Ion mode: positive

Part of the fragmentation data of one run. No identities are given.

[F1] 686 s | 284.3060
dominant (>20%): 284.3041
intermediate (5-20%): 72.0484, 102.0960, 116.1115
minor (<5%): 71.0884, 83.0889, 85.1055, 88.0802, 95.0897, 100.0805, 106.0935, 114.0949, 117.1138, 130.1275, 144.1454

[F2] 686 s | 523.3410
dominant (>20%): 95.0888, 365.2776, 381.3128, 403.2932, 463.3190, 464.3174
intermediate (5-20%): 107.0888, 109.1080, 121.1075, 135.1183, 159.0714, 181.0534, 265.2640, 366.2809, 382.3155, 404.3025, 523.3433
minor (<5%): 97.1037, 149.1408, 151.1536, 199.1878, 465.3185

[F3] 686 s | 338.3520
dominant (>20%): 69.0741, 79.0560, 81.0740, 83.0896, 91.0592, 93.0740, 95.0895, 96.0920, 97.1047, 109.1085, 111.0845, 114.0949, 121.1053, 125.1394, 128.1099, 135.1236, 149.1373
intermediate (5-20%): 67.0568, 97.0751, 100.0791, 107.0905, 123.1244

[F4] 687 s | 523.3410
dominant (>20%): 381.3121, 403.2950, 463.3141, 464.3219
intermediate (5-20%): 81.0698, 86.0999, 95.0914, 97.1053, 110.1091, 121.1072, 135.1212, 159.0683, 161.0757, 181.0490, 265.2653, 298.9773, 365.2796, 382.3206
minor (<5%): 105.0844, 366.2674, 404.2863, 404.3259

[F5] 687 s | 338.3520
dominant (>20%): 69.0748, 70.0698, 79.0581, 81.0723, 81.0800, 83.0904, 86.0987, 91.0586, 93.0744, 95.0898, 97.0676, 97.1047, 100.0790, 107.0923, 109.1036, 111.0858, 111.1221, 128.1061, 149.1368
intermediate (5-20%): 100.1154, 105.0770, 171.1624

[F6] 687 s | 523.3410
dominant (>20%): 95.0889, 159.0701, 365.2803, 381.3077, 403.2906, 463.3166
intermediate (5-20%): 81.0750, 83.0920, 107.0896, 109.1093, 117.0674, 121.1009, 181.0524, 233.1437, 265.2624, 305.2465, 382.3110, 404.2948, 464.2991, 464.3171, 464.3371, 523.3370

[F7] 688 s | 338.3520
dominant (>20%): 67.0600, 69.0747, 77.0449, 81.0761, 83.0890, 89.0614, 91.0580, 93.0729, 95.0903, 97.0687, 97.1049, 100.0804, 107.0904, 109.1056, 111.0863, 114.0957, 121.1062, 135.1242
intermediate (5-20%): 79.0586, 81.0683, 86.0665, 86.1051

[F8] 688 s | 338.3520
dominant (>20%): 69.0755, 72.0838, 79.0594, 81.0727, 82.0719, 83.0903, 86.0646, 91.0587, 93.0732, 95.0922, 97.0696, 97.1040, 100.0786, 107.0880, 109.0998, 111.0817, 125.0966, 139.1187, 266.1638
intermediate (5-20%): 67.0568, 110.1006, 135.1030

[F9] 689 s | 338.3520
dominant (>20%): 67.0589, 69.0727, 79.0589, 81.0744, 83.0889, 91.0580, 93.0735, 95.0891, 97.0682, 97.1047, 100.0810, 100.1183, 107.0898, 109.1053, 111.0840, 114.0983, 121.1080
intermediate (5-20%): 86.0653, 114.1329, 134.1065, 135.1228, 137.1337

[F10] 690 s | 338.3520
dominant (>20%): 67.0598, 69.0726, 79.0579, 81.0738, 83.0900, 91.0588, 93.0745, 95.0907, 96.0915, 97.0715, 97.1049, 100.0789, 107.0892, 111.1219, 121.1061, 139.1184, 296.3389
intermediate (5-20%): 111.0885, 123.1179, 128.0993, 135.1201, 292.9873

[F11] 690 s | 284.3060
dominant (>20%): 284.3046
intermediate (5-20%): 72.0477, 102.0957, 116.1116
minor (<5%): 71.0905, 81.0741, 87.0731, 88.0773, 95.0905, 100.0806, 114.0960, 115.0991, 117.1152, 130.1273, 142.1255, 144.1462

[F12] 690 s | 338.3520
dominant (>20%): 67.0574, 69.0743, 77.0408, 79.0584, 81.0722, 83.0904, 86.0639, 93.0736, 95.0906, 97.0700, 97.1051, 107.0913, 121.1090, 125.1010, 135.1242, 205.2129
intermediate (5-20%): 69.0802, 71.0936, 108.0980, 109.1066, 111.0852, 338.3509

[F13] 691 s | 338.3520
dominant (>20%): 69.0740, 79.0596, 81.0746, 83.0905, 85.1092, 86.0643, 91.0559, 93.0755, 95.0900, 97.0690, 97.1037, 107.0919, 108.0929, 109.1064, 111.0884, 111.1184, 121.1056, 135.1263, 240.2597
intermediate (5-20%): 77.0464, 100.0780, 142.1254

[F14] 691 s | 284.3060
dominant (>20%): 284.3050
intermediate (5-20%): 72.0486, 102.0956, 116.1121, 130.1287
minor (<5%): 57.0760, 71.0886, 81.0626, 81.0774, 83.0943, 85.1049, 88.0770, 88.0850, 95.0886, 100.0814, 102.1157, 103.0986, 106.0922, 131.1200, 138.9576, 144.1447, 186.1950

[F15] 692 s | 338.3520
dominant (>20%): 67.0592, 69.0738, 79.0627, 81.0705, 83.0897, 91.0557, 93.0729, 95.0898, 97.0698, 97.1065, 100.0796, 103.0584, 107.0909, 109.1080, 111.0855, 111.1208, 114.0951, 121.1083, 123.1178, 125.0985, 135.1241, 205.1986

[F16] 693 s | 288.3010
dominant (>20%): 88.0803, 106.0923, 270.2875, 288.3006
intermediate (5-20%): 66.0452, 68.0494, 70.0679, 86.1132, 102.0956, 107.0933, 109.1134, 119.0902, 120.0496, 138.9484, 138.9584, 142.0802, 145.1069, 152.1180, 163.9648, 171.1277, 191.0985, 275.1622

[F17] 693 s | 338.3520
dominant (>20%): 69.0727, 81.0745, 83.0903, 91.0572, 93.0740, 95.0909, 97.0699, 97.1052, 107.0914, 121.1005, 147.1215, 149.1385
intermediate (5-20%): 55.0593, 72.0532, 77.0331, 79.0588, 82.0716, 100.0774, 109.1081, 110.1099, 111.1238, 249.0020

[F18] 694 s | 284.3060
dominant (>20%): 284.3040
intermediate (5-20%): 72.0485, 88.0805, 102.0966, 116.1138, 130.1272, 270.2990
minor (<5%): 70.0703, 71.0534, 71.0884, 85.1069, 91.0567, 95.0931, 100.0744, 100.0858, 106.0916, 122.0085, 149.0860, 150.0743, 153.0616, 180.0193, 184.1751

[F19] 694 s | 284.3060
dominant (>20%): 284.3040
intermediate (5-20%): 72.0473, 88.0798, 100.0813, 106.0918, 116.1068, 130.1216, 138.9571, 156.9640
minor (<5%): 70.0656, 95.0900, 102.0965, 112.0579, 116.1152, 126.1313, 128.1101, 132.0639, 133.0207, 145.0732, 211.1283, 270.1366, 270.2936

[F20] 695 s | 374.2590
dominant (>20%): 91.0589, 119.0906, 137.1015, 177.1340
intermediate (5-20%): 133.1062, 135.0852, 149.1378, 161.1027, 178.1376
minor (<5%): 86.0997, 92.0615, 105.0726, 107.0905, 109.1051, 120.0936, 122.0778, 134.1140, 138.1046, 149.1015, 162.1061, 198.1350

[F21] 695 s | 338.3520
dominant (>20%): 67.0578, 69.0732, 76.0239, 79.0588, 81.0719, 83.0909, 86.0622, 91.0589, 93.0748, 95.0904, 96.0853, 96.0940, 97.0704, 97.1057, 98.0765, 100.0801, 107.0890, 107.9820, 121.1046, 135.1199, 149.1370
intermediate (5-20%): 109.1067

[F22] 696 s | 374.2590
dominant (>20%): 91.0582, 119.0909, 137.1015, 177.1341
intermediate (5-20%): 86.1015, 133.1057, 135.0856, 149.1018, 149.1402, 161.1023, 178.1367
minor (<5%): 92.0616, 105.0738, 120.0954, 121.1060, 134.1125, 138.1026, 181.1070, 198.1353

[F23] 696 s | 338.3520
dominant (>20%): 67.0560, 69.0742, 71.0904, 77.0442, 79.0584, 81.0732, 83.0882, 85.1076, 93.0755, 94.0786, 95.0903, 97.0682, 97.1056, 100.0789, 107.0882, 109.1068, 111.0852, 135.1241, 183.1257, 296.3437
intermediate (5-20%): 111.1252, 121.1055

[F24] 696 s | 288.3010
dominant (>20%): 70.0669, 88.0787, 106.0893, 288.3007
intermediate (5-20%): 95.0932, 150.0710, 165.1095, 205.0329, 226.2650, 270.2882
minor (<5%): 71.0704, 102.0930, 108.0928, 113.1378, 147.0548, 156.9733, 158.0213, 170.0759, 210.2282, 217.0865, 260.1555, 276.1033

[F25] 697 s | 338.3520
dominant (>20%): 69.0740, 77.0395, 79.0602, 81.0726, 83.0901, 91.0581, 93.0744, 95.0909, 97.0631, 97.1056, 100.0781, 107.0902, 111.0846, 121.1063, 122.1098
intermediate (5-20%): 55.0614, 85.1060, 98.1026, 112.0840, 114.0964, 149.1363, 154.1224

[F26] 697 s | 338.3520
dominant (>20%): 69.0765, 79.0589, 83.0904, 86.1031, 93.0735, 95.0901, 97.0708, 97.1065, 107.0917, 111.0837, 114.0986, 119.0943, 121.1057
intermediate (5-20%): 67.0554, 81.0747, 91.0590, 100.0818, 105.0748, 109.1019, 111.1204, 143.0847, 296.3421

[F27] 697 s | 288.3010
dominant (>20%): 70.0690, 88.0793, 106.0911, 288.2990
intermediate (5-20%): 70.0001, 85.1121, 106.0696, 108.1001, 117.0730, 128.0656, 134.0559, 138.9588, 148.0951, 149.0931, 150.0275, 162.0018, 206.0394, 249.0024, 250.9691, 253.9957, 255.1980, 270.2891

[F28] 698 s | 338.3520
dominant (>20%): 69.0749, 77.0438, 79.0583, 81.0724, 83.0534, 83.0897, 93.0742, 95.0871, 97.0686, 97.1054, 105.0752, 107.0920, 108.0984, 109.1091, 111.0850, 121.1073, 135.1206, 147.1267, 283.1655
intermediate (5-20%): 55.0559, 71.0897, 84.0968

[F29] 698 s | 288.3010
dominant (>20%): 70.0696, 88.0797, 106.0906, 156.9675, 270.2909, 288.3015
intermediate (5-20%): 88.8702, 102.0955, 106.0828, 107.0836, 119.0962, 127.0876, 139.0087, 139.9499, 149.0967, 190.1069, 201.1767, 205.0224, 207.0350, 244.2759, 269.1702, 270.3050

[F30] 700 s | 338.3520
dominant (>20%): 69.0739, 77.0474, 79.0574, 81.0737, 83.0534, 83.0897, 85.1029, 92.0454, 93.0733, 95.0904, 97.0709, 97.1048, 100.0780, 105.0744, 107.0910, 111.0856, 114.0972, 119.0921, 121.1101, 135.1217, 298.3134
intermediate (5-20%): 109.1083

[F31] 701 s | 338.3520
dominant (>20%): 79.0570, 81.0744, 83.0888, 84.0861, 85.1056, 86.0639, 93.0744, 95.0890, 97.0685, 97.1059, 102.0978, 107.0927, 109.1069, 111.0832, 121.1062, 122.1098, 125.0940, 139.1112, 251.1375, 298.3214
intermediate (5-20%): 99.0849, 155.0904

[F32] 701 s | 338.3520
dominant (>20%): 67.0586, 69.0751, 79.0563, 81.0735, 83.0878, 91.0585, 93.0747, 95.0879, 97.0688, 97.1075, 107.0900, 109.1064, 116.1110, 121.1079, 135.1214, 149.1411, 298.3184
intermediate (5-20%): 100.1196, 114.0977, 130.1283, 255.2316, 300.3148

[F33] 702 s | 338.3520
dominant (>20%): 69.0733, 79.0587, 83.0887, 85.1043, 93.0741, 95.0899, 97.0711, 97.1043, 107.0919, 109.1052, 121.1068, 135.1250, 298.3223, 299.3205
intermediate (5-20%): 77.0432, 81.0738, 84.0921, 91.0592, 100.0798, 102.0938, 110.1064, 200.2017

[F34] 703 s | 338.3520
dominant (>20%): 69.0721, 79.0587, 81.0752, 83.0920, 86.0673, 93.0742, 95.0899, 97.0704, 97.1055, 107.0904, 121.1037, 298.3168
intermediate (5-20%): 77.0397, 79.0508, 91.0590, 100.0800, 109.1101, 114.0989, 116.0637, 125.1024, 135.1220, 299.3269

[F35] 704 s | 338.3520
dominant (>20%): 79.0560, 81.0742, 83.0912, 91.0583, 93.0749, 95.0876, 97.1058, 107.0923, 109.1079, 298.3218
intermediate (5-20%): 66.0473, 67.0594, 69.0725, 96.0908, 97.0689, 102.0948, 111.0865, 111.1210, 114.1043, 121.1038, 135.1261, 299.3270

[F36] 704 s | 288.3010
dominant (>20%): 70.0706, 88.0798, 102.0967, 106.0915, 148.0851, 288.3015
intermediate (5-20%): 70.0628, 89.0859, 98.0964, 108.0731, 132.0857, 138.9594, 145.0133, 157.0200, 160.1019, 219.1224, 229.1113, 248.9909, 249.9901, 250.9781, 270.2858
minor (<5%): 141.0361

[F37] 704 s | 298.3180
dominant (>20%): 298.3184
intermediate (5-20%): 66.0523, 88.0809, 102.0940, 109.1049, 116.1117, 281.0691
minor (<5%): 95.0891, 103.1045, 103.9626, 119.0884, 133.1015, 172.0836, 173.1346, 173.1737, 174.9198, 191.0140, 210.8894, 212.1214, 212.1709, 241.2281, 256.2633

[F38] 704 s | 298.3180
dominant (>20%): 102.0952, 298.3210
intermediate (5-20%): 81.0731, 86.0640, 88.0797, 109.9529, 116.1116, 117.0752, 125.9999, 130.1299, 136.9090, 144.1436, 146.0704, 147.1249, 172.1347, 193.0693, 198.9829, 256.2675, 283.2062
minor (<5%): 86.1067, 145.1087, 280.3074

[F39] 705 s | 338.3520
dominant (>20%): 67.0575, 69.0746, 77.0413, 79.0575, 81.0735, 83.0494, 83.0891, 86.0980, 93.0745, 95.0900, 97.0709, 97.1054, 100.0828, 104.0634, 109.1083, 111.0859, 111.1217, 121.1037, 135.1191, 142.1304, 298.3185
intermediate (5-20%): 107.0904

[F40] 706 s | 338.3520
dominant (>20%): 69.0735, 77.0451, 79.0629, 81.0726, 83.0895, 86.0649, 86.1015, 93.0734, 95.0926, 97.0683, 97.1061, 107.0890, 109.1087, 111.0872, 111.1191, 114.0987, 125.1028, 151.0341, 298.3252
intermediate (5-20%): 67.0585, 105.0749, 125.1385

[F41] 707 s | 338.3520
dominant (>20%): 69.0729, 79.0596, 81.0733, 83.0877, 93.0759, 95.0891, 97.0685, 97.1071, 100.0779, 107.0897, 109.1061, 111.1107, 111.1237, 121.1075, 135.1228, 268.1067, 298.3187
intermediate (5-20%): 67.0596, 71.0893, 86.0649, 136.1324, 149.1381

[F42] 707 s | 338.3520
dominant (>20%): 69.0735, 79.0565, 81.0770, 83.0896, 91.0602, 93.0740, 95.0900, 97.1058, 107.0899, 111.0844, 135.1186, 183.1256, 298.3216
intermediate (5-20%): 86.1005, 94.0800, 97.0709, 109.1032, 114.0984, 121.1069, 125.1023, 128.1138, 163.1487

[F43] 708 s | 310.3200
dominant (>20%): 72.0486
intermediate (5-20%): 100.0796, 105.0649, 114.0959, 128.1135
minor (<5%): 73.0523, 81.0762, 83.0882, 97.0482, 109.1051, 116.1099, 119.0941, 125.1035, 135.1255, 142.1279, 156.1431, 209.8792, 210.8807, 310.3244

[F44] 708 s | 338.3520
dominant (>20%): 67.0589, 69.0742, 72.0838, 81.0733, 83.0900, 85.1050, 91.0592, 93.0764, 95.0855, 97.0683, 97.1061, 100.0811, 107.0865, 109.1063, 111.1226, 114.0981, 119.9515, 121.1040, 135.1223, 277.2034, 296.3199, 299.3146

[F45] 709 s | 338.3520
dominant (>20%): 69.0749, 77.0403, 79.0582, 81.0764, 83.0911, 84.0859, 93.0746, 95.0886, 97.0698, 97.1049, 100.0817, 107.0879, 109.1076, 111.0880, 111.1216, 121.1066, 135.1227
intermediate (5-20%): 57.0703, 94.0632, 125.1022, 230.1529, 296.3059

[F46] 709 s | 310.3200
dominant (>20%): 72.0480, 93.0759, 142.1298
intermediate (5-20%): 69.0752, 81.0689, 81.0772, 87.0682, 97.1055, 98.0719, 100.0759, 100.1140, 102.0938, 114.0980, 119.0867, 121.1190, 134.0771, 142.0844, 209.8794, 213.1358, 219.1235, 227.8922, 297.1422

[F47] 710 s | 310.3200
dominant (>20%): 72.0488, 100.0810, 114.0985, 209.8805
intermediate (5-20%): 73.0508, 77.0423, 83.0909, 85.0697, 91.0611, 93.0720, 97.0835, 98.0649, 105.0712, 119.0964, 128.1113, 148.0932, 156.1455, 176.0831, 176.9361, 179.1048, 198.2057, 227.8893

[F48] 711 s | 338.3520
dominant (>20%): 69.0737, 71.0900, 77.0457, 79.0576, 81.0703, 83.0898, 85.1041, 86.1029, 91.0571, 93.0765, 95.0900, 97.0624, 97.0709, 97.1059, 107.0889, 109.1062, 111.0887, 121.1047, 135.1212, 139.1139, 296.3423
intermediate (5-20%): 111.1215

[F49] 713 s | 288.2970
dominant (>20%): 70.0682, 88.0808, 102.0934, 106.0924, 288.2990
intermediate (5-20%): 84.0493, 89.0887, 98.0750, 120.0899, 131.0963, 165.0735, 180.0148, 228.1122, 244.2682, 248.9885, 250.9834, 270.2831, 271.2834
minor (<5%): 77.0462, 108.1001, 252.9542, 270.2981

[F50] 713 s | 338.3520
dominant (>20%): 69.0735, 71.0907, 79.0601, 81.0740, 83.0890, 91.0563, 93.0750, 95.0921, 97.0683, 97.1054, 100.0817, 107.0871, 109.1073, 121.1051, 125.1018, 135.1228
intermediate (5-20%): 94.0789, 111.0857, 111.1216, 121.0665, 144.0639, 338.3546

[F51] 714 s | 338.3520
dominant (>20%): 67.0568, 69.0739, 81.0724, 83.0887, 93.0748, 95.0917, 100.0801, 107.0934, 109.1068, 110.1040, 121.1071, 123.1238, 125.1005
intermediate (5-20%): 72.0497, 91.0614, 97.0705, 111.0833, 111.1273, 136.1242, 149.1385, 157.0998, 321.3182

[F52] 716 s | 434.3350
dominant (>20%): 141.9837, 266.9883, 388.3188, 392.0998
intermediate (5-20%): 131.0936, 134.1008, 159.0281, 180.9945, 229.0021, 291.0092, 292.9797, 292.9941, 304.0217, 348.8989, 350.0938, 374.0892, 375.0898, 376.0641, 393.1003, 394.1010, 395.0656, 395.1008

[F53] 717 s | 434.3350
dominant (>20%): 264.9866, 266.9789, 348.0394, 392.1034, 393.1204
intermediate (5-20%): 88.9556, 93.0749, 109.1095, 123.0294, 127.9688, 195.1208, 291.0131, 306.9936, 307.9884, 329.0835, 374.0932, 375.6845, 384.6743, 388.2880, 389.3452, 394.0926, 423.1795

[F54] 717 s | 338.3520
dominant (>20%): 69.0744, 77.0436, 79.0593, 81.0751, 83.0536, 83.0894, 91.0552, 93.0751, 95.0906, 97.1011, 100.0800, 107.0906, 109.1080, 111.0739, 114.0973, 121.1089, 128.1073, 296.3437
intermediate (5-20%): 67.0591, 77.0767, 97.0686, 111.0879

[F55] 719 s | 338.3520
dominant (>20%): 69.0741, 71.0825, 72.0478, 81.0750, 83.0874, 86.0638, 91.0588, 93.0747, 95.0916, 97.1073, 100.0796, 105.0778, 107.0908, 107.0991, 109.1059, 111.0868, 121.1055, 135.1218
intermediate (5-20%): 79.0588, 111.1208, 114.0985, 128.1142

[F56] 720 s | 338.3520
dominant (>20%): 69.0728, 79.0590, 81.0747, 83.0895, 93.0750, 95.0905, 97.0690, 97.1054, 100.0790, 107.0886, 109.1042, 111.0870, 149.1362
intermediate (5-20%): 72.0842, 86.0612, 91.0575, 108.0946, 163.1567, 197.1316, 199.9287, 248.9816, 283.1687

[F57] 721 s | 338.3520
dominant (>20%): 67.0600, 69.0736, 77.0440, 81.0758, 83.0923, 91.0603, 93.0745, 95.0906, 97.0698, 97.1072, 100.0782, 105.0658, 107.0926, 109.1064, 111.0833, 112.1239, 119.0933, 121.1073, 125.0999, 135.1239, 139.1187, 191.0115

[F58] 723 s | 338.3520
dominant (>20%): 81.0739, 83.0537, 83.0889, 93.0722, 95.0907, 97.0700, 97.1040, 100.0856, 107.0911, 111.0874, 114.1006
intermediate (5-20%): 72.0846, 77.0403, 84.0865, 92.0650, 97.1124, 109.1045, 111.1232, 121.1041, 136.1211, 296.2999, 314.3555

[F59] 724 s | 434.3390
dominant (>20%): 139.9821, 292.9956, 374.0955, 392.1029
intermediate (5-20%): 86.0992, 137.1043, 141.9841, 159.1273, 172.1250, 224.0850, 224.9636, 266.9817, 275.9708, 292.9821, 293.9825, 295.9774, 298.2104, 328.9849, 350.0954, 375.1317, 376.0726, 393.0969

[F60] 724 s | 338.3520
dominant (>20%): 69.0732, 77.0410, 79.0576, 81.0761, 83.0910, 86.0650, 93.0741, 95.0897, 97.0711, 97.1050, 100.0817, 109.1058, 111.0846, 135.1217
intermediate (5-20%): 55.0580, 71.0883, 98.1102, 111.1175, 112.1221, 121.1081, 128.0836, 139.1128
